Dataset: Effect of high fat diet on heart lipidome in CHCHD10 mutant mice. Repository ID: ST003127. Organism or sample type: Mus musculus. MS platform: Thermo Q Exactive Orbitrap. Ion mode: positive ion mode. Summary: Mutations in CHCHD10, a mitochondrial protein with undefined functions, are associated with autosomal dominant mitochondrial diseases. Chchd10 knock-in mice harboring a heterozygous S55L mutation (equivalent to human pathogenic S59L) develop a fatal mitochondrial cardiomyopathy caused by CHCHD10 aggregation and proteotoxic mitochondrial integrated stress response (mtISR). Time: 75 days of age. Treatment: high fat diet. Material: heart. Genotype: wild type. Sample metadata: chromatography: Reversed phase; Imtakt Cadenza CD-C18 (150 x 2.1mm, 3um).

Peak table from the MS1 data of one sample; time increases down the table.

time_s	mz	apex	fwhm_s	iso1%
447	551.3303	5.8e5	10	-
448	1085.6886	4.2e6	8	70
448	1070.2168	4.1e6	6	29
448	506.3591	4.0e6	8	41
448	808.0329	3.5e6	9	91
448	1058.7198	1.2e6	5	129
448	341.3042	1.1e6	9	-
448	805.0254	9.4e5	7	55
448	814.0122	9.2e5	7	-
448	504.3063	7.4e5	10	-
448	1027.6680	7.4e5	8	93
449	482.3239	3.9e6	10	29
449	1074.1908	1.2e6	7	108
449	1005.6859	1.2e6	6	-
449	552.3285	9.2e5	7	-
449	1112.2036	8.5e5	7	157
449	1100.6447	8.1e5	5	-
449	1060.2210	7.0e5	6	-
449	868.0110	6.8e5	6	-
449	623.2867	5.2e5	10	-
450	828.6030	3.7e6	8	49
450	564.3242	2.1e6	13	-
450	1154.6927	1.5e6	9	65
450	524.4465	1.3e6	9	-
450	550.8274	8.5e5	8	-
450	850.5213	6.9e5	8	-
450	758.5616	6.7e5	8	-
450	809.5375	6.6e5	7	-
450	626.2963	4.8e5	12	-
450	568.3364	4.1e5	13	-
451	543.3421	1.4e6	9	91
451	608.3240	1.3e6	13	23
451	679.4764	1.0e6	14	33
451	687.2780	7.1e5	10	33
451	637.3400	4.8e5	13	-
451	812.5096	4.3e5	5	66
451	524.6873	4.1e5	7	-
452	374.3622	8.2e5	13	-
452	1073.7511	7.6e5	5	-
452	561.8158	7.1e5	6	-
452	546.3957	4.7e5	6	-
452	394.3521	3.6e5	13	-
452	644.3265	3.6e5	8	-
452	733.4373	3.3e5	5	-
454	631.3294	1.9e6	16	35
454	572.3675	7.3e5	8	-
454	647.3022	6.3e5	7	-
454	582.4215	4.1e5	6	-
454	624.2953	3.7e5	7	-
454	487.2781	3.1e5	7	-
454	480.3449	2.9e5	6	-
455	809.5768	4.4e5	14	71
455	604.3098	3.2e5	16	-
455	667.3148	2.8e5	5	-
455	682.3283	2.5e5	7	-
456	716.3072	2.5e5	6	-
457	714.5353	8.3e5	8	36
459	300.2895	9.5e5	8	17
459	452.3131	5.0e5	8	31
459	393.2970	2.8e5	18	27
461	442.3886	2.5e5	12	28
463	540.4460	3.1e5	15	35
464	314.3413	1.2e6	13	26
464	542.2612	5.8e5	16	25
464	510.3551	4.8e5	8	37
464	594.2747	3.8e5	14	-
464	1049.6501	3.5e5	7	78
464	694.4647	3.1e5	11	-
465	1027.6685	2.0e6	9	62
465	670.5097	1.1e6	8	36
465	650.4388	4.2e5	8	39
465	760.5837	3.4e5	8	29
465	940.1951	2.4e5	8	-
467	464.3131	4.4e6	9	27
467	1005.6865	2.0e6	7	63
467	527.2910	8.9e5	15	-
467	354.3362	7.3e5	14	29
467	986.1226	7.0e5	8	20
467	1016.5494	4.1e5	9	98
467	1019.5573	3.9e5	9	60
467	310.3095	3.7e5	9	15
467	1004.5964	3.6e5	6	78
467	1038.5330	2.9e5	11	-
467	579.2699	2.6e5	13	19
467	421.2711	2.6e5	8	39
467	741.9547	2.5e5	6	51
468	341.3045	3.3e6	9	21
468	1007.6035	2.5e6	11	55
468	1001.5902	1.4e6	8	46
468	566.2756	5.6e5	12	26
468	996.6121	4.9e5	7	97
468	588.2581	4.4e5	12	41
468	583.4439	4.0e5	9	53
468	788.6143	3.9e5	6	43
468	838.5979	3.5e5	15	78
468	838.5573	2.9e5	14	79
468	1015.5879	2.7e5	8	67
468	993.6047	2.6e5	7	115
469	1023.5721	7.1e5	9	59
469	336.3256	4.8e5	13	27
469	810.6011	4.0e5	18	54
469	376.3182	3.6e5	13	-
469	501.2978	3.3e5	8	65
469	1008.1039	3.0e5	9	-
469	1012.5807	2.6e5	7	68
469	581.2404	2.6e5	11	-
469	461.2626	2.5e5	11	30
470	1029.5861	7.9e5	13	48
470	566.3813	7.4e5	9	33
470	1039.5397	3.0e5	9	-
470	576.4009	2.7e5	11	46
471	526.2875	3.4e6	15	-
471	998.6971	3.1e5	9	51
471	624.2654	2.5e5	18	-
472	326.3050	1.2e6	12	24
472	508.3394	7.3e5	9	41
472	496.4203	3.4e5	19	31
472	646.2474	2.8e5	9	-
474	611.2654	4.2e5	12	31
474	870.4927	2.4e5	6	40
475	626.4834	9.6e5	8	31
475	538.3868	5.3e5	12	36
475	772.5778	2.6e5	8	44
476	373.2112	1.2e6	8	24
476	435.1817	4.1e5	11	25
476	367.1944	4.1e5	8	23
476	389.1851	3.7e5	8	25
476	441.1986	2.7e5	10	24
476	442.2164	2.6e5	11	28
476	385.1671	2.5e5	10	25
478	954.6723	4.2e5	9	52
481	654.3323	2.6e5	11	41
482	530.3580	2.8e5	11	32
483	508.3766	3.5e6	10	28
483	728.5525	3.9e5	9	40
485	651.3807	5.9e5	10	32
485	582.4578	5.2e5	9	38
485	452.3943	2.5e5	40	31
487	910.6467	5.3e5	9	57
493	684.5259	5.0e5	9	38
493	537.3337	4.4e5	10	32
496	866.6204	5.2e5	11	59
496	538.4307	3.9e5	9	31
498	538.3869	2.1e6	11	29
498	282.2790	8.2e5	12	21
498	431.3841	7.0e5	9	26
499	510.3920	1.9e6	11	30
499	408.3082	8.2e5	10	27
499	678.4703	5.2e5	13	38
499	424.2820	3.3e5	10	29
501	930.4251	5.1e6	10	59
501	563.3488	1.0e6	8	33
501	541.3669	6.4e5	10	31
501	444.3310	4.2e5	9	26
501	560.3683	2.9e5	11	38
501	430.3638	2.8e5	7	31
501	992.3277	2.7e5	7	41
501	532.3732	2.6e5	9	32
501	943.4201	2.5e5	10	-
502	907.3489	4.8e6	8	59
502	986.4877	3.6e6	8	67
502	972.4722	2.2e6	8	65
502	923.3229	1.5e6	10	53
502	929.4053	7.1e5	7	-
502	411.1816	6.6e5	8	25
502	958.4566	5.6e5	8	66
502	361.1669	5.0e5	10	18
502	418.2159	4.7e5	8	32
502	944.4422	4.1e5	10	56
502	429.1543	3.7e5	8	23
502	411.3034	3.7e5	8	30
502	349.2110	3.1e5	10	28
503	640.4990	6.3e5	10	35
503	846.5639	6.0e5	10	51
504	703.5071	2.5e5	11	85
505	569.4021	4.6e5	10	28
505	494.4049	2.5e5	8	39
507	386.3256	1.6e6	11	24
507	757.6481	8.8e5	7	41
507	822.5944	4.0e5	10	48
507	773.6223	3.4e5	7	33
508	482.4203	2.9e6	10	34
508	448.2962	4.3e5	10	28
508	595.2710	2.7e5	13	29
509	488.3110	4.6e6	10	26
509	510.2933	1.6e6	11	25
509	931.6511	5.4e5	7	59
509	504.2849	4.4e5	10	24
509	953.6331	3.4e5	7	53
509	526.2672	2.7e5	11	24
511	681.4944	2.8e5	11	73
513	492.3449	4.2e5	10	36
514	596.4736	4.4e5	9	35
516	520.4216	4.7e6	9	30
516	659.4822	3.0e5	11	75
516	503.3946	2.9e5	9	31
520	326.3783	1.9e6	14	24
523	468.3463	3.5e5	10	30
523	431.3846	3.2e5	15	-
523	846.5639	3.2e5	24	51
523	637.4690	3.1e5	11	65
524	312.3626	1.2e6	11	24
524	628.1955	7.4e5	11	55
524	822.5645	5.4e5	10	53
525	546.3537	9.5e5	9	33
525	408.3087	8.8e5	7	24
525	810.6003	5.5e5	9	50
525	337.1674	4.6e5	11	20
525	424.2826	4.2e5	7	26
525	788.6161	3.0e5	7	44
525	760.5854	3.0e5	9	49
525	790.5602	2.9e5	12	47
525	806.5693	2.7e5	9	47
525	834.6014	2.6e5	9	61
526	394.2168	5.9e5	12	24
526	523.3611	5.6e5	9	-
526	552.4476	3.7e5	10	30
526	405.1549	2.5e5	11	21
528	552.4032	2.4e5	11	34
529	539.3498	1.2e6	9	32
529	517.3678	8.1e5	9	34
529	387.3042	5.6e5	9	21
529	968.2288	3.0e5	9	32
529	838.5598	3.0e5	17	-
529	298.3470	2.5e5	11	22
530	476.3951	1.5e6	10	27
530	459.3684	5.5e5	10	25
530	309.2790	3.5e5	10	22
530	481.3505	3.3e5	10	26
530	615.4559	3.0e5	11	69
531	830.6204	2.4e5	10	48
535	973.5215	4.7e5	11	52
535	995.5034	3.5e5	11	56
536	565.3654	1.9e6	10	33
536	543.3835	1.4e6	10	33
536	413.3200	8.0e5	10	25
536	581.3393	3.5e5	10	34
538	593.4429	3.1e5	11	67
540	786.5956	4.2e5	10	50
545	309.2790	4.9e5	10	22
545	432.3689	4.8e5	10	28
545	571.4298	2.5e5	11	68
549	552.4032	1.3e6	11	31
549	578.4188	2.5e5	10	31
551	742.5683	6.5e5	10	41
551	337.2739	2.9e5	10	23
551	969.4852	2.4e5	10	53
553	925.5213	9.2e5	10	52
553	947.5033	5.3e5	10	59
555	591.3811	2.6e5	10	32
558	511.2835	2.8e5	9	31
558	552.3103	2.7e5	9	30
561	393.2978	4.5e5	20	27
563	698.5420	9.1e5	10	41
569	907.5103	5.1e5	11	49
569	625.4022	2.9e5	10	39
570	925.5208	2.6e6	11	50
570	947.5026	1.7e6	11	51
570	328.3211	1.4e6	10	22
570	569.4357	8.2e5	10	43
570	969.4846	7.1e5	11	50
570	337.2737	5.3e5	11	23
570	942.5474	4.8e5	10	56
570	604.4729	3.9e5	10	47
570	632.5051	3.5e5	10	45
570	991.4669	2.8e5	11	48
570	963.4716	2.5e5	11	49
571	368.4254	8.3e5	16	27
575	654.5158	1.0e6	9	38
589	925.5207	3.5e6	11	50
589	947.5023	2.3e6	11	52
589	907.5103	1.1e6	11	53
589	969.4844	9.8e5	12	54
589	610.4892	9.4e5	10	34
589	942.5473	5.6e5	11	55
589	991.4667	3.6e5	12	53
589	963.4716	3.4e5	11	53
589	985.4537	2.7e5	12	54
591	810.6005	4.4e5	5	51
591	806.5692	2.9e5	5	54
591	788.6161	2.8e5	5	44
591	760.5848	2.7e5	5	51
591	834.6009	2.6e5	5	56
591	786.6009	2.5e5	5	46
604	284.2950	2.5e5	13	21
605	566.4635	6.7e5	10	34
608	310.3106	1.5e6	9	21
608	822.5645	1.2e6	22	51
610	838.5599	4.6e5	16	49
610	820.5492	4.3e5	16	56
610	564.4396	2.4e5	10	37
611	538.4238	4.2e5	11	31
616	510.4523	3.9e5	12	33
616	810.6007	3.0e5	12	50
619	702.2140	5.0e5	12	63
620	484.4363	7.2e5	11	32
620	774.5648	6.4e5	14	48
620	800.5796	3.3e5	25	47
620	796.5473	3.3e5	12	42
620	844.5466	2.9e5	15	47
621	522.4369	4.3e5	10	32
621	380.2093	2.6e5	12	23
628	494.3607	1.4e6	11	29
628	516.3428	4.1e5	10	25
630	336.3261	8.5e5	10	24
634	798.5643	5.3e5	14	50
638	385.2736	3.5e5	11	29
639	354.4093	5.7e6	16	26
639	884.5437	8.4e5	11	54
639	889.4990	4.7e5	10	58
639	973.5198	2.5e5	12	55
640	340.3937	3.4e6	12	25
640	391.2842	9.5e5	56	28
640	413.2661	4.6e5	21	28
649	326.3781	4.1e5	12	25
650	567.3805	6.2e5	10	35
650	949.5180	3.7e5	15	53
650	415.3352	2.4e5	10	31
651	927.5362	5.5e5	14	52
651	545.3986	4.3e5	10	37
652	593.3962	7.9e5	11	35
652	571.4143	5.4e5	11	39
652	441.3510	2.7e5	11	33
656	393.2976	3.5e5	128	-
673	580.4341	4.7e5	11	35
674	927.5328	2.4e5	24	46
675	473.3182	1.8e6	11	31
675	518.3762	3.3e5	11	34
675	560.4231	3.0e5	10	37
675	798.5646	2.6e5	23	55
676	574.4387	6.3e5	11	39
686	836.5442	3.9e5	13	51
688	925.5207	1.1e6	11	50
688	947.5026	5.5e5	13	53
688	942.5475	2.6e5	11	53
688	969.4846	2.5e5	13	47
713	370.4044	3.0e5	20	25
715	536.1656	2.6e5	12	46
716	856.5120	1.9e6	12	55
716	878.4940	5.9e5	12	56
716	900.4759	2.7e5	12	52
724	850.5952	4.5e5	29	57
728	776.2323	3.7e5	14	70
731	802.5373	2.5e5	14	58
736	337.2735	2.5e5	12	24
744	802.5945	2.5e5	11	44
746	321.3148	1.9e6	11	23
746	360.3230	7.7e5	10	24
746	303.3043	3.3e5	11	23
750	312.3256	2.9e5	13	22
751	854.4930	1.1e6	12	50
751	876.4749	4.5e5	13	65
752	832.5110	3.3e6	15	51
755	512.4669	4.6e5	15	-
756	612.1625	4.1e5	17	60
758	828.5527	5.6e6	17	53
758	850.5346	8.4e5	15	50
758	842.5892	3.1e5	16	53
761	826.5946	1.8e6	10	52
761	800.5782	2.7e5	11	51
762	900.5586	7.1e5	11	51
762	905.5138	5.5e5	11	44
762	848.5771	4.8e5	11	51
762	623.5031	4.5e5	11	41
762	810.5985	4.4e5	6	45
762	419.3150	4.1e5	47	-
762	798.5637	3.8e5	11	50
762	822.5636	3.4e5	20	53
762	808.5838	3.2e5	11	60
762	806.5684	2.9e5	10	44
762	858.5268	2.7e5	14	54
762	834.5985	2.5e5	7	45
763	824.5784	4.5e5	12	43
765	850.5937	4.5e5	15	58
765	778.5373	3.9e5	11	51
765	552.1964	3.4e5	12	49
765	836.5432	3.4e5	11	48
777	612.1626	4.0e5	11	53
777	728.5217	3.8e5	14	45
777	830.4943	2.4e5	16	42
779	808.5116	6.9e5	16	50
781	900.5503	9.9e5	12	56
781	445.3671	3.0e5	11	38
782	838.5587	4.1e5	11	57
783	869.3719	1.7e6	11	62
783	914.4300	1.3e6	11	55
783	891.3535	1.1e6	12	57
783	970.4924	1.1e6	11	70
783	886.3984	6.7e5	11	58
783	956.4767	5.0e5	11	79
783	843.5135	2.8e5	12	53
784	907.3275	7.5e5	11	60
787	702.5063	3.6e5	14	45
787	949.5165	2.6e5	16	50
788	927.5347	4.5e5	17	54
790	312.3257	9.8e5	14	23
790	1169.7148	4.3e5	11	63
790	1191.6977	2.7e5	11	58
793	804.5529	4.3e6	12	50
793	754.5374	5.3e5	15	47
